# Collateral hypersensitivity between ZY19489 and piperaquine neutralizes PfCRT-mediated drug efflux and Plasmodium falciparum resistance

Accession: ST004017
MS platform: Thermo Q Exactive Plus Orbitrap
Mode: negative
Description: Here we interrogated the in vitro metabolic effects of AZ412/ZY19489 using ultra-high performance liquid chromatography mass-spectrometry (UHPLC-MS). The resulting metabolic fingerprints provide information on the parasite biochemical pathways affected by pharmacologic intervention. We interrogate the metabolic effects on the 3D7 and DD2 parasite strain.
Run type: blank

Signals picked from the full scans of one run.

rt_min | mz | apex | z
15.34 | 603.262 | 2.8e5 | 1
15.34 | 360.130 | 2.6e5 | 1
15.34 | 439.159 | 2.0e5 | 1
15.34 | 212.093 | 1.4e5 | -
15.34 | 374.255 | 1.2e5 | -
15.34 | 130.944 | 1.0e5 | -
15.34 | 337.147 | 9.8e4 | -
15.34 | 395.102 | 7.4e4 | -
15.34 | 305.197 | 7.4e4 | -
15.34 | 154.051 | 6.9e4 | -
15.34 | 387.166 | 6.6e4 | -
15.34 | 260.114 | 6.0e4 | -
15.34 | 216.051 | 5.9e4 | -
15.34 | 313.183 | 5.9e4 | -
15.34 | 363.143 | 9.3e4 | -
15.34 | 171.012 | 8.4e4 | -
15.34 | 793.223 | 7.8e4 | -
15.34 | 387.130 | 7.2e4 | -
15.34 | 602.266 | 7.2e4 | -
15.35 | 227.090 | 1.2e5 | -
15.36 | 197.082 | 1.7e5 | -
15.36 | 219.087 | 1.5e5 | -
15.36 | 191.090 | 1.4e5 | -
15.36 | 235.097 | 1.1e5 | -
15.36 | 291.182 | 6.3e4 | -
15.36 | 174.953 | 5.9e4 | -
15.36 | 344.208 | 5.6e4 | -
15.36 | 234.100 | 5.6e4 | -
15.37 | 191.093 | 3.1e5 | -
15.37 | 251.112 | 2.7e5 | -
15.37 | 215.093 | 2.4e5 | -
15.37 | 189.094 | 1.8e5 | -
15.37 | 250.115 | 1.4e5 | -
15.37 | 259.097 | 7.9e4 | -
15.37 | 299.234 | 7.3e4 | -
15.37 | 257.151 | 6.6e4 | -
15.38 | 186.114 | 4.4e5 | 1
15.38 | 230.140 | 1.0e5 | -
15.38 | 153.092 | 7.4e4 | -
15.38 | 258.101 | 6.2e4 | -
15.39 | 226.070 | 1.9e5 | -
15.39 | 166.087 | 1.4e5 | -
15.39 | 116.072 | 9.7e4 | -
15.39 | 152.072 | 8.9e4 | -
15.39 | 258.207 | 7.8e4 | -
15.39 | 359.255 | 5.7e4 | -
15.40 | 181.123 | 1.7e5 | -
15.40 | 250.091 | 6.5e4 | -
15.41 | 167.035 | 1.8e5 | -
15.41 | 184.134 | 9.4e4 | -
15.41 | 157.051 | 8.5e4 | -
15.41 | 342.013 | 6.3e4 | -
15.43 | 188.093 | 2.1e5 | -
15.43 | 261.134 | 1.6e5 | -
15.43 | 290.198 | 7.3e4 | -
15.43 | 272.223 | 5.8e4 | -
15.44 | 200.953 | 1.9e5 | -
15.44 | 196.026 | 1.2e5 | -
15.44 | 220.027 | 1.1e5 | -
15.44 | 214.969 | 8.4e4 | -
15.44 | 262.038 | 7.5e4 | -
15.44 | 243.124 | 6.8e4 | -
15.45 | 218.031 | 1.1e5 | -
15.45 | 221.023 | 8.6e4 | -
15.45 | 394.885 | 5.7e4 | -
15.46 | 196.939 | 4.0e5 | -
15.46 | 168.103 | 3.5e5 | 1
15.46 | 219.028 | 9.2e4 | -
15.46 | 256.960 | 8.2e4 | -
15.46 | 239.034 | 6.1e4 | -
15.47 | 230.103 | 1.2e5 | -
15.47 | 240.124 | 9.0e4 | -
15.47 | 155.011 | 5.9e4 | -
15.47 | 219.030 | 5.8e4 | -
15.48 | 233.103 | 4.4e5 | -
15.48 | 197.023 | 1.3e5 | -
15.48 | 328.250 | 9.0e4 | -
15.49 | 227.129 | 5.1e5 | 1
15.49 | 171.086 | 3.3e5 | -
15.49 | 189.077 | 1.3e5 | -
15.49 | 281.122 | 8.6e4 | -
15.49 | 238.038 | 7.4e4 | -
15.50 | 142.087 | 1.6e5 | -
15.50 | 127.001 | 9.2e4 | -
15.50 | 276.107 | 7.8e4 | -
15.53 | 468.224 | 6.8e4 | -
15.53 | 457.208 | 5.8e4 | -
15.54 | 297.097 | 5.9e4 | -
15.55 | 457.245 | 1.9e5 | 1
15.55 | 495.081 | 1.7e5 | 1
15.55 | 455.229 | 1.3e5 | -
15.55 | 443.229 | 1.1e5 | 1
15.55 | 360.130 | 9.1e4 | -
15.55 | 297.123 | 7.2e4 | 1
15.55 | 297.170 | 6.2e4 | 1
15.55 | 357.144 | 5.9e4 | -
15.56 | 604.265 | 1.5e5 | 1
15.56 | 439.159 | 1.3e5 | -
15.56 | 602.266 | 1.2e5 | -
15.56 | 297.125 | 1.1e5 | 1
15.56 | 453.213 | 7.9e4 | 1
15.56 | 793.223 | 7.2e4 | 1
15.56 | 322.135 | 6.4e4 | 1
15.56 | 326.161 | 6.3e4 | 1
15.56 | 367.138 | 6.2e4 | -
15.56 | 413.141 | 5.6e4 | -
15.59 | 603.262 | 4.7e5 | -
15.59 | 521.984 | 2.7e5 | 1
15.59 | 481.084 | 2.6e5 | -
15.59 | 323.131 | 2.4e5 | 1
15.59 | 344.144 | 2.3e5 | 1
15.59 | 335.109 | 1.8e5 | 1
15.59 | 595.276 | 1.4e5 | 1
15.59 | 385.187 | 1.4e5 | 1
15.59 | 300.218 | 1.1e5 | 1
15.59 | 337.147 | 9.8e4 | -
15.59 | 334.115 | 9.5e4 | -
15.59 | 345.133 | 7.8e4 | -
15.59 | 480.088 | 6.2e4 | -
15.59 | 401.182 | 6.1e4 | 1
15.59 | 431.151 | 5.6e4 | -
15.60 | 305.161 | 6.5e4 | 1
15.60 | 410.149 | 5.7e4 | -
15.63 | 411.145 | 7.0e4 | -
15.65 | 290.161 | 6.4e4 | 1
15.67 | 286.166 | 2.9e5 | 1
15.67 | 303.193 | 2.8e5 | -
15.67 | 272.151 | 8.2e4 | 1
15.67 | 482.962 | 6.9e4 | -
15.68 | 387.167 | 5.9e4 | 1
15.70 | 306.192 | 7.7e4 | -
15.71 | 264.952 | 1.7e5 | -
15.75 | 350.180 | 6.7e4 | 1
15.76 | 282.148 | 1.8e5 | 1
15.76 | 406.282 | 6.9e4 | 1
15.77 | 397.308 | 5.7e4 | -
15.78 | 527.971 | 1.3e5 | 1
15.78 | 272.168 | 7.3e4 | 1
15.78 | 314.234 | 7.1e4 | 1
15.78 | 681.954 | 6.7e4 | 1
15.79 | 360.182 | 8.7e4 | 1
15.79 | 359.186 | 6.1e4 | -
15.80 | 357.276 | 1.0e5 | 1
15.88 | 313.130 | 2.3e5 | 1
15.88 | 411.396 | 1.1e5 | 1
15.89 | 300.255 | 2.0e5 | 1
15.89 | 293.140 | 8.1e4 | 1
15.90 | 373.151 | 2.1e5 | 1
15.97 | 391.268 | 1.4e5 | 1
15.98 | 392.264 | 2.9e5 | 1
16.00 | 401.339 | 8.7e4 | -
16.00 | 266.104 | 7.1e4 | 1
16.01 | 415.355 | 2.6e5 | 1
16.03 | 347.256 | 1.2e5 | 1
16.03 | 343.261 | 8.5e4 | 1
16.06 | 361.271 | 4.6e5 | 1
16.06 | 275.069 | 1.5e5 | 1
16.09 | 256.229 | 2.9e5 | 1
16.18 | 343.140 | 4.5e5 | 1
16.18 | 333.112 | 1.1e5 | 1
16.18 | 411.145 | 1.1e5 | 1
16.18 | 410.149 | 7.8e4 | 1
16.18 | 272.223 | 6.7e4 | 1
16.18 | 495.081 | 5.9e4 | 1
16.19 | 323.131 | 9.4e4 | 1
16.23 | 272.114 | 2.8e5 | 1
16.30 | 340.261 | 7.3e4 | 1
16.31 | 260.187 | 1.1e5 | 1
16.32 | 270.208 | 2.3e5 | 1
16.33 | 385.308 | 1.2e5 | 1
16.34 | 399.323 | 2.4e5 | 1
16.35 | 356.208 | 1.4e5 | -
16.35 | 300.218 | 1.1e5 | 1
16.36 | 254.213 | 1.3e5 | 1
16.37 | 262.038 | 4.2e5 | -
16.37 | 263.035 | 2.7e5 | -
16.37 | 261.042 | 2.6e5 | -
16.37 | 270.135 | 1.8e5 | 1
16.37 | 268.228 | 1.1e5 | 1
16.37 | 260.046 | 8.6e4 | -
16.38 | 306.045 | 1.0e5 | -
16.38 | 475.355 | 9.1e4 | 1
16.38 | 305.049 | 7.4e4 | -
16.38 | 307.042 | 5.7e4 | -
16.39 | 293.080 | 2.6e5 | 1
16.39 | 364.214 | 2.3e5 | 1
16.39 | 382.224 | 1.0e5 | 1
16.39 | 350.198 | 6.7e4 | 1
16.39 | 437.303 | 6.2e4 | 1
16.40 | 302.198 | 2.2e5 | -
16.40 | 378.229 | 1.0e5 | 1
16.40 | 309.135 | 7.2e4 | 1
16.40 | 293.035 | 6.1e4 | -
16.42 | 314.234 | 5.7e4 | -
16.43 | 298.239 | 1.4e5 | 1
16.43 | 256.119 | 8.8e4 | -
16.44 | 260.151 | 8.3e4 | 1
16.44 | 292.139 | 7.8e4 | -
16.45 | 316.140 | 1.3e5 | 1
16.46 | 284.223 | 1.2e5 | 1
